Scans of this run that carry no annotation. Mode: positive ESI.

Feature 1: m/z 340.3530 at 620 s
123.120, 58
147.126, 61
299.241, 100
324.276, 47

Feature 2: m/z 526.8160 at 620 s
85.102, 11
140.061, 9
144.074, 9
177.106, 18
185.193, 10
204.112, 11
207.120, 10
227.237, 10
253.021, 15
265.156, 10
292.934, 9
367.253, 17
371.169, 9
399.369, 9
401.904, 9
407.205, 11
413.936, 9
424.258, 25
447.278, 13
451.277, 11
462.972, 27
464.306, 12
487.223, 100
487.239, 47
495.258, 25
506.297, 14
508.773, 11
518.314, 10

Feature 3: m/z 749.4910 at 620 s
87.044, 56
117.091, 42
211.133, 42
268.961, 44
291.224, 53
291.237, 46
299.181, 49
371.237, 51
397.203, 49
398.252, 70
423.230, 42
436.180, 100
467.181, 93
490.119, 46
522.730, 88
546.922, 51
564.328, 46
588.970, 44
616.964, 49
619.812, 56
627.960, 60
668.972, 67
682.201, 42

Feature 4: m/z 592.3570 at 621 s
100.113, 45
126.882, 34
133.066, 39
165.088, 36
181.122, 55
219.122, 52
220.164, 44
221.134, 39
257.850, 58
261.133, 31
292.984, 61
293.242, 36
302.118, 39
303.899, 100
349.001, 39
371.156, 59
390.193, 36
391.214, 44
400.017, 73
433.304, 38
437.267, 61
445.306, 38
450.425, 33
470.082, 38
513.127, 98
524.568, 39
551.312, 97
566.196, 44

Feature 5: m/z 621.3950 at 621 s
111.015, 39
153.033, 35
239.061, 25
258.053, 27
259.147, 47
272.056, 24
297.224, 19
375.187, 28
385.180, 27
392.185, 23
394.316, 22
400.669, 100
405.151, 19
406.767, 19
434.437, 26
459.105, 20
459.352, 19
463.290, 21
478.299, 19
487.246, 35
494.398, 19
541.832, 21
566.329, 21
599.238, 21
599.359, 20
603.416, 29
604.320, 23
604.420, 19

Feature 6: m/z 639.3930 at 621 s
99.083, 3
117.098, 5
157.126, 12
161.030, 3
165.054, 4
180.059, 3
271.138, 4
277.216, 3
293.188, 3
297.223, 3
298.277, 3
326.991, 3
330.198, 3
332.102, 5
351.859, 3
354.170, 3
363.250, 3
444.161, 4
503.420, 3
510.212, 3
522.098, 4
555.746, 3
560.457, 12
576.396, 3
581.318, 3
622.257, 5
625.321, 3
639.401, 100

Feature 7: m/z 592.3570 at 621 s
133.087, 65
138.062, 32
175.030, 26
223.140, 38
232.136, 41
245.078, 29
247.051, 29
353.215, 31
375.104, 29
407.202, 26
436.103, 26
438.322, 29
460.312, 38
465.237, 26
477.271, 26
485.196, 29
486.911, 26
505.248, 43
521.316, 46
530.322, 38
533.342, 100
534.822, 29
553.314, 31
570.327, 31
575.257, 28
575.363, 29
581.331, 91
583.311, 32

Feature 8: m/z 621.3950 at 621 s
89.060, 63
117.959, 56
171.104, 63
210.099, 44
217.118, 42
226.167, 91
272.237, 51
291.105, 44
314.246, 47
322.250, 51
331.170, 100
333.231, 44
341.331, 56
369.109, 70
397.184, 44
409.175, 54
463.207, 42
479.806, 44
481.076, 47
500.523, 47
528.496, 58
531.276, 47
576.224, 51
579.292, 42
581.205, 44
585.397, 47
604.262, 67
608.361, 60

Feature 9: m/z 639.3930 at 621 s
98.068, 33
157.121, 31
273.163, 25
284.205, 78
307.148, 26
317.154, 29
319.155, 28
327.219, 26
370.052, 25
371.163, 46
372.209, 25
433.256, 100
441.173, 28
451.334, 35
452.684, 25
459.305, 40
472.012, 26
475.138, 26
486.036, 28
555.143, 25
556.257, 39
560.290, 49
577.314, 25
578.318, 85
593.316, 28
594.193, 39
597.405, 25
599.169, 28

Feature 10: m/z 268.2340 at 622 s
88.072, 5
102.092, 8
121.105, 5
155.097, 5
158.104, 7
170.156, 4
186.180, 29
186.189, 100
187.191, 16
222.129, 5

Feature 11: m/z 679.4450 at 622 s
133.086, 3
166.089, 3
184.072, 3
209.112, 3
209.122, 3
219.123, 3
253.146, 6
255.181, 4
292.240, 3
313.118, 3
337.216, 5
403.229, 4
473.227, 3
522.611, 5
549.273, 3
557.243, 5
579.284, 3
589.205, 3
593.965, 3
595.346, 4
619.443, 3
622.347, 4
634.264, 3
637.351, 3
645.729, 3
662.371, 3
676.367, 5
679.454, 100

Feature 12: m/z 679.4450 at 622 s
77.036, 19
133.083, 22
139.108, 19
178.111, 19
291.239, 19
323.215, 19
324.193, 23
341.809, 20
380.999, 27
392.086, 23
407.162, 100
414.232, 20
419.182, 19
424.401, 22
458.164, 24
487.193, 22
505.370, 19
528.166, 44
537.349, 19
545.792, 31
546.519, 19
597.220, 23
612.278, 44
618.077, 28
621.070, 20
633.354, 23
662.484, 48
670.833, 23

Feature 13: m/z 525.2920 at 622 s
127.059, 23
133.083, 19
141.141, 18
158.091, 22
167.077, 18
175.107, 30
178.121, 22
198.978, 28
289.241, 21
298.090, 26
318.032, 33
327.220, 24
329.033, 20
380.174, 19
385.394, 20
386.188, 31
409.184, 100
409.261, 91
409.770, 22
410.262, 22
410.770, 32
411.090, 21
419.193, 19
434.250, 25
449.705, 20
467.280, 19
471.317, 19
511.303, 80

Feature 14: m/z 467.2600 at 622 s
79.053, 21
89.064, 23
107.083, 22
131.067, 44
133.097, 23
198.152, 26
256.828, 23
264.081, 25
277.164, 37
277.236, 28
280.822, 25
283.167, 29
292.993, 28
316.301, 22
332.259, 25
343.262, 61
349.286, 22
385.173, 98
385.186, 100
385.866, 39
385.905, 22
386.193, 94
426.270, 32
427.286, 25
438.777, 27
439.863, 23
449.272, 25
449.292, 26

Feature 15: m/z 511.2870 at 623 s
183.044, 14
189.020, 15
189.105, 27
197.115, 35
232.138, 14
252.213, 13
266.211, 14
275.006, 20
275.208, 34
285.169, 20
295.156, 14
370.805, 15
372.172, 13
389.169, 100
389.182, 34
390.178, 22
391.091, 14
394.989, 13
429.520, 23
430.195, 30
437.316, 17
447.398, 16
456.273, 15
461.887, 13
465.320, 18
466.714, 20
468.314, 78
471.306, 13

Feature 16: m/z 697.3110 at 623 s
109.106, 90
170.127, 90
222.913, 34
226.869, 59
235.099, 36
273.158, 32
300.151, 36
346.338, 100
350.343, 30
373.145, 44
376.309, 42
393.843, 32
402.108, 36
431.283, 88
483.730, 34
540.270, 36
593.395, 30
597.347, 32
611.608, 42
614.181, 51
616.881, 46
621.854, 44
631.187, 39
651.184, 46
657.305, 34
657.437, 64

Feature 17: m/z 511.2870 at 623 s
100.118, 24
119.094, 42
121.953, 23
133.089, 18
134.065, 17
171.006, 29
173.131, 22
177.116, 18
196.110, 22
221.029, 18
247.168, 30
271.046, 23
284.152, 19
295.186, 17
308.002, 20
326.128, 21
327.216, 43
335.998, 34
385.178, 25
386.938, 25
389.168, 100
395.176, 18
411.690, 18
424.138, 17
429.224, 19
436.840, 22
453.230, 31
471.254, 46

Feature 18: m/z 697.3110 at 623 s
87.047, 5
97.046, 2
297.146, 2
306.226, 2
315.189, 2
376.313, 2
498.796, 3
507.830, 5
559.208, 2
581.092, 2
584.824, 2
592.823, 2
593.398, 2
630.770, 2
657.039, 2
657.346, 3
691.635, 2
697.318, 100

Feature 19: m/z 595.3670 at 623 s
78.977, 44
178.129, 93
192.181, 53
236.193, 44
239.119, 98
247.128, 53
265.120, 40
278.960, 40
305.190, 49
309.088, 44
309.129, 40
342.164, 42
349.198, 76
351.028, 42
362.425, 49
371.151, 47
371.222, 47
466.048, 47
466.449, 64
476.221, 47
484.283, 47
485.957, 44
509.185, 100
514.215, 44
514.785, 89
554.997, 49
563.767, 58
574.687, 60

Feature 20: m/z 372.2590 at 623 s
127.008, 46
141.038, 50
145.100, 50
147.080, 61
179.110, 50
207.101, 43
254.159, 48
267.011, 61
290.840, 52
300.202, 43
326.335, 43
328.190, 39
331.172, 48
331.203, 57
331.261, 39
332.135, 43
332.181, 67
332.220, 100
333.215, 43
365.229, 59

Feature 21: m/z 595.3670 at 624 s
155.073, 60
214.149, 37
254.054, 66
260.166, 32
284.094, 32
285.114, 47
295.095, 35
307.176, 35
310.212, 29
325.153, 52
358.062, 35
364.285, 100
366.129, 29
383.263, 32
384.236, 32
385.183, 29
436.490, 87
507.080, 29
515.348, 31
516.402, 71
521.418, 40
534.390, 45
538.093, 44
554.358, 48
555.093, 39
555.344, 34
556.185, 29
578.168, 34

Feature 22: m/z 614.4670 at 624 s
117.088, 25
133.082, 100
177.112, 36
189.148, 33
210.122, 31
218.125, 51
277.045, 25
282.877, 26
302.140, 36
327.196, 36
337.240, 27
344.235, 51
347.066, 33
394.248, 33
396.179, 44
408.238, 29
417.242, 33
443.237, 27
453.238, 34
467.293, 58
481.782, 38
486.014, 36
501.434, 31
507.877, 38
514.304, 27
525.313, 27
556.109, 30
598.492, 44

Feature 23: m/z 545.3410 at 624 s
89.061, 7
133.090, 11
135.087, 6
165.094, 14
238.935, 9
267.165, 8
272.214, 7
303.136, 8
310.190, 6
339.153, 7
343.175, 8
366.253, 7
384.095, 6
400.254, 8
403.235, 10
419.291, 22
434.407, 13
447.208, 7
448.330, 7
467.134, 10
478.276, 8
486.300, 11
500.294, 10
500.313, 8
505.291, 100
505.320, 16
507.253, 29
545.346, 55

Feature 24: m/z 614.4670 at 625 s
64.979, 35
85.105, 84
89.062, 88
105.036, 27
111.119, 32
111.124, 34
177.109, 100
177.122, 58
285.243, 87
304.979, 27
343.244, 32
347.254, 34
361.257, 45
495.051, 35
502.372, 34
527.268, 30
527.314, 45
531.260, 52
537.358, 52
554.447, 36
555.372, 30
573.323, 45
574.198, 30
575.256, 32
578.085, 43
579.820, 69
597.460, 69
607.302, 36

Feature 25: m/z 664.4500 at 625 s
127.074, 50
227.082, 66
258.938, 36
337.219, 58
351.222, 36
355.168, 38
373.750, 36
419.308, 70
428.202, 38
494.941, 38
518.272, 62
527.634, 42
530.899, 36
563.496, 100
563.899, 62
604.220, 40
619.387, 36
629.434, 54

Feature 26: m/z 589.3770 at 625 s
163.107, 69
163.145, 67
211.129, 56
247.205, 89
275.108, 58
291.239, 56
292.033, 58
308.294, 56
311.247, 67
320.980, 69
329.114, 50
330.160, 78
374.216, 56
375.121, 53
403.232, 56
455.400, 72
489.291, 86
505.291, 100
508.237, 58
509.401, 56
517.986, 67
526.241, 58
531.266, 67
542.382, 92
544.318, 64
555.329, 56
558.833, 89
578.186, 56

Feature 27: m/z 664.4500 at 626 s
103.073, 27
125.090, 26
149.096, 29
219.102, 25
227.135, 43
232.034, 23
235.138, 32
239.166, 25
245.151, 100
297.156, 31
307.167, 27
325.811, 25
385.004, 38
398.179, 27
492.169, 35
522.293, 29
537.199, 27
577.413, 29
583.037, 57
583.182, 29
603.250, 31
606.403, 51
607.275, 32
607.975, 25
616.842, 27
620.174, 29
623.955, 25
624.431, 31

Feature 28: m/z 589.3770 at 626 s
117.033, 45
133.082, 43
143.110, 61
147.077, 47
189.094, 37
227.122, 76
241.102, 41
279.080, 43
291.223, 41
293.134, 49
314.148, 43
323.238, 39
338.242, 59
346.066, 39
363.183, 53
376.144, 41
392.271, 51
431.221, 45
438.245, 45
447.302, 45
459.144, 39
461.274, 37
461.371, 37
473.300, 100
491.168, 49
495.319, 39
555.008, 53
566.311, 47

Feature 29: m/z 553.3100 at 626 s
89.063, 77
128.067, 27
141.098, 36
147.115, 26
166.080, 22
199.133, 25
223.142, 34
239.010, 31
261.153, 25
267.143, 22
281.892, 22
302.101, 31
319.207, 26
345.162, 22
353.195, 31
380.846, 28
387.302, 31
391.205, 49
435.276, 23
461.280, 44
462.918, 41
467.203, 31
511.207, 33
513.125, 23
513.276, 31
519.336, 23
524.274, 32
553.302, 100

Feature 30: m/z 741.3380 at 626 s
157.096, 5
184.895, 7
251.890, 6
258.034, 7
299.090, 6
305.073, 6
347.206, 6
397.025, 10
412.203, 6
439.960, 5
492.187, 5
506.330, 5
538.157, 9
543.691, 6
568.383, 8
577.428, 6
601.071, 10
617.090, 5
619.175, 5
645.334, 7
659.039, 5
659.966, 11
670.466, 8
682.395, 13
696.338, 8
705.882, 14
706.430, 6
741.341, 100

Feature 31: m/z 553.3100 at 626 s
57.073, 32
112.112, 36
117.092, 52
119.057, 48
133.084, 68
135.112, 32
149.141, 36
193.119, 47
203.070, 64
247.069, 47
261.050, 53
288.213, 55
289.165, 30
295.231, 53
348.340, 36
373.166, 35
393.386, 33
415.388, 36
422.104, 35
431.039, 33
435.266, 36
478.246, 35
496.943, 100
512.255, 39
513.345, 39
520.344, 32
535.315, 41
537.120, 45

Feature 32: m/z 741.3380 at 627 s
189.113, 4
345.223, 4
390.234, 5
547.349, 8
595.816, 13
603.264, 6
614.417, 4
617.436, 5
685.399, 5
695.342, 4
695.391, 5
699.346, 6
701.035, 5
701.461, 7
723.156, 5
723.785, 5
726.334, 6
741.349, 100

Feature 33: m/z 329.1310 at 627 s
84.959, 22
111.011, 82
122.104, 32
129.018, 100
134.069, 20
138.998, 22
139.008, 32
157.904, 23
174.134, 25
189.051, 17
193.114, 29
209.100, 24
222.125, 17
247.036, 22
247.063, 19
256.207, 25
257.135, 18
260.191, 19
269.129, 23
269.194, 26
272.160, 32
288.263, 36
289.157, 21
289.267, 19
289.278, 19
294.226, 40
294.236, 23
301.121, 22

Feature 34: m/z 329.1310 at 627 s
85.014, 22
90.054, 37
111.007, 28
111.013, 37
129.020, 100
129.027, 21
139.005, 42
158.984, 30
161.114, 22
163.135, 23
199.144, 28
202.161, 23
208.099, 37
210.900, 23
212.079, 22
215.124, 23
216.177, 42
217.071, 23
233.097, 27
235.151, 23
256.161, 22
265.056, 29
272.130, 56
288.260, 38
288.278, 30
289.269, 71
312.270, 23
317.695, 27

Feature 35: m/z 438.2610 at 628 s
68.014, 18
82.069, 18
103.018, 17
132.973, 29
133.091, 21
177.111, 21
180.009, 21
200.012, 20
222.134, 20
225.115, 20
229.152, 17
235.107, 20
239.145, 75
250.181, 25
255.176, 100
271.264, 18
280.165, 18
303.070, 17
327.202, 20
350.204, 34
357.152, 17
357.184, 18
385.261, 30
397.218, 28
399.210, 17
408.961, 41
421.341, 35
422.307, 18

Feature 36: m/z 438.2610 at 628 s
85.109, 26
89.059, 40
105.039, 36
111.127, 100
120.088, 49
127.152, 20
133.087, 43
143.087, 34
151.079, 26
164.076, 21
173.136, 26
174.064, 33
206.961, 28
210.880, 24
222.150, 74
227.232, 24
239.098, 26
266.179, 26
267.090, 22
303.978, 26
343.219, 24
356.258, 22
357.162, 20
361.014, 22
377.313, 23
397.271, 46
422.287, 48
431.859, 34

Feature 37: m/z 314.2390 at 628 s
71.087, 65
95.085, 43
97.103, 52
104.988, 32
109.099, 36
109.103, 100
122.968, 32
145.106, 67
149.080, 47
171.101, 43
171.111, 32
171.124, 60
172.112, 36
185.110, 45
186.153, 36
198.055, 79
198.223, 32
207.128, 32
217.111, 40
230.103, 34
236.124, 43
239.081, 34
243.068, 36
272.149, 38
273.167, 36
285.252, 99
287.175, 36
298.242, 40

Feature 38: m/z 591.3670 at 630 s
124.081, 31
149.032, 27
177.119, 15
180.114, 32
205.138, 16
229.153, 15
262.222, 16
292.262, 17
316.985, 26
323.181, 15
337.281, 15
375.214, 20
387.082, 18
394.357, 15
422.776, 15
436.203, 17
464.771, 18
471.373, 18
478.280, 16
501.382, 29
504.346, 26
507.102, 100
509.112, 20
509.292, 17
533.280, 19
545.482, 16
575.304, 18
591.359, 87

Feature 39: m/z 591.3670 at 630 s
89.063, 6
233.113, 7
251.118, 7
251.160, 11
256.943, 6
265.879, 6
274.013, 6
289.231, 18
307.255, 8
309.291, 12
321.127, 15
328.209, 6
363.837, 9
370.232, 6
382.242, 7
402.991, 6
447.162, 8
465.126, 6
488.942, 10
510.302, 8
530.014, 6
532.258, 13
534.256, 6
544.718, 11
551.283, 6
551.334, 6
581.424, 6
591.375, 100

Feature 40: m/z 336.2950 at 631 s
81.069, 52
81.075, 14
81.081, 14
91.058, 47
93.070, 32
95.087, 95
96.091, 17
97.101, 15
105.071, 23
107.083, 24
107.089, 22
109.101, 100
119.087, 30
121.101, 39
123.119, 29
125.095, 13
133.102, 57
135.122, 13
140.114, 22
147.119, 36
161.130, 13
161.137, 19
162.135, 13
163.146, 14
175.146, 16
193.164, 19
207.182, 19
319.295, 22

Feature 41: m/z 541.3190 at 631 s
89.058, 8
117.088, 9
135.118, 9
201.024, 13
210.076, 10
247.119, 9
269.147, 9
285.210, 11
301.164, 9
327.233, 11
360.706, 10
372.203, 9
373.067, 14
388.850, 10
404.035, 11
417.111, 10
417.212, 10
419.217, 24
440.315, 11
441.796, 48
442.821, 9
462.253, 9
463.259, 11
478.259, 10
486.355, 12
489.771, 12
523.366, 10
541.316, 100

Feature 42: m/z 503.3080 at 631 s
117.092, 21
123.038, 36
131.115, 36
133.090, 100
168.042, 23
193.115, 23
196.102, 22
213.222, 22
215.060, 21
247.052, 39
278.220, 35
317.110, 24
323.090, 27
342.183, 32
362.088, 23
380.160, 28
380.170, 27
381.149, 21
382.261, 32
399.171, 27
405.211, 27
416.304, 32
423.043, 22
443.363, 23
444.341, 33
475.292, 32
485.348, 27
485.365, 25

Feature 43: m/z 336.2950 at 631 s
81.072, 41
83.085, 30
91.056, 13
93.070, 15
95.087, 100
96.092, 27
97.069, 19
97.097, 19
105.071, 27
107.084, 35
109.103, 21
110.108, 17
119.090, 17
121.102, 15
122.121, 13
123.116, 25
123.123, 13
133.099, 30
133.111, 23
134.116, 18
135.120, 32
149.134, 21
151.110, 14
163.152, 15
176.159, 13
235.137, 15
319.297, 15
319.307, 14

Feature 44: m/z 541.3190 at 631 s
114.088, 61
117.092, 45
210.075, 52
289.019, 66
300.126, 64
320.943, 52
321.234, 55
349.285, 45
379.162, 45
403.212, 45
413.970, 68
415.161, 52
416.012, 61
418.283, 45
418.798, 45
422.096, 59
424.142, 45
439.280, 52
455.188, 55
459.301, 100
463.263, 55
467.262, 48
479.327, 89
495.257, 55
501.256, 61
501.322, 86
501.343, 55
508.033, 45

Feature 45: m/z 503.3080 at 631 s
133.092, 18
134.092, 18
207.134, 18
222.137, 24
239.126, 20
248.138, 26
256.258, 22
268.228, 24
274.218, 20
295.039, 21
300.971, 30
334.742, 19
371.285, 20
380.168, 100
380.801, 19
392.478, 26
402.176, 28
415.351, 25
416.922, 40
422.171, 21
422.211, 21
424.313, 26
431.363, 22
443.259, 29
459.197, 27
469.252, 19
475.308, 25
485.322, 57

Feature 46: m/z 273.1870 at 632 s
53.042, 10
79.055, 9
81.075, 10
91.062, 58
93.075, 9
107.063, 11
109.098, 9
125.093, 9
129.073, 11
133.100, 14
143.088, 22
147.986, 13
161.130, 12
172.055, 14
183.129, 12
193.165, 12
204.073, 10
206.030, 11
212.955, 13
226.081, 15
230.020, 10
243.082, 11
244.098, 28
258.105, 20
259.101, 10
259.132, 30
259.143, 100
260.086, 11

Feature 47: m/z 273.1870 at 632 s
88.075, 40
112.970, 22
135.081, 33
139.052, 28
147.094, 41
157.100, 43
163.052, 32
173.137, 42
175.113, 22
186.126, 27
201.048, 27
202.080, 27
210.056, 26
225.857, 41
225.872, 51
227.867, 26
230.102, 71
231.111, 24
234.072, 32
238.901, 25
243.081, 24
245.127, 59
253.075, 22
257.130, 34
257.141, 43
258.121, 22
259.134, 100
265.036, 29

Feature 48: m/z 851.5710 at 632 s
131.086, 2
222.181, 1
231.144, 1
291.072, 1
504.362, 1
590.266, 1
597.629, 1
623.034, 2
643.836, 1
656.126, 2
705.911, 2
706.205, 2
724.442, 2
728.278, 1
731.855, 3
748.257, 2
769.011, 2
770.974, 4
822.093, 2
835.453, 1
836.376, 1
842.831, 2
851.565, 100

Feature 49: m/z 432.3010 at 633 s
122.097, 35
135.075, 44
162.989, 60
182.939, 36
205.054, 40
209.099, 36
231.147, 100
237.209, 35
253.074, 36
257.161, 45
263.026, 49
263.245, 67
267.188, 78
268.206, 36
276.188, 40
276.200, 53
289.223, 35
303.247, 44
307.173, 44
314.020, 38
333.159, 44
341.173, 35
369.144, 36
374.309, 35
391.181, 53
391.224, 35
414.429, 40
415.255, 36

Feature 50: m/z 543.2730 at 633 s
117.965, 51
133.083, 61
145.074, 32
221.040, 31
235.087, 72
243.082, 30
261.127, 32
261.138, 46
273.119, 30
294.142, 37
298.041, 42
303.974, 37
305.260, 99
367.303, 32
385.224, 35
388.732, 30
408.926, 38
416.250, 35
420.174, 96
433.300, 37
453.810, 63
456.249, 31
461.199, 38
463.257, 100
477.065, 34
485.256, 45
486.748, 62
498.267, 35

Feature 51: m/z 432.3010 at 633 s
95.088, 53
108.080, 34
121.102, 34
135.120, 29
160.017, 32
173.056, 31
185.100, 42
199.081, 32
203.062, 32
207.172, 40
215.071, 29
225.040, 29
233.149, 34
233.234, 66
250.172, 32
251.130, 71
253.183, 29
278.132, 35
314.922, 69
327.197, 32
331.262, 73
373.268, 100
386.220, 32
391.212, 31
391.244, 42
391.290, 47

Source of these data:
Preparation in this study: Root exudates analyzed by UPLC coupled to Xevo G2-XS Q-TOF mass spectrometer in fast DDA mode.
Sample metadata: run type: pooled QC
Project: CoverCrop RootExudates LCMS/MS DDA
Keywords: cover crops
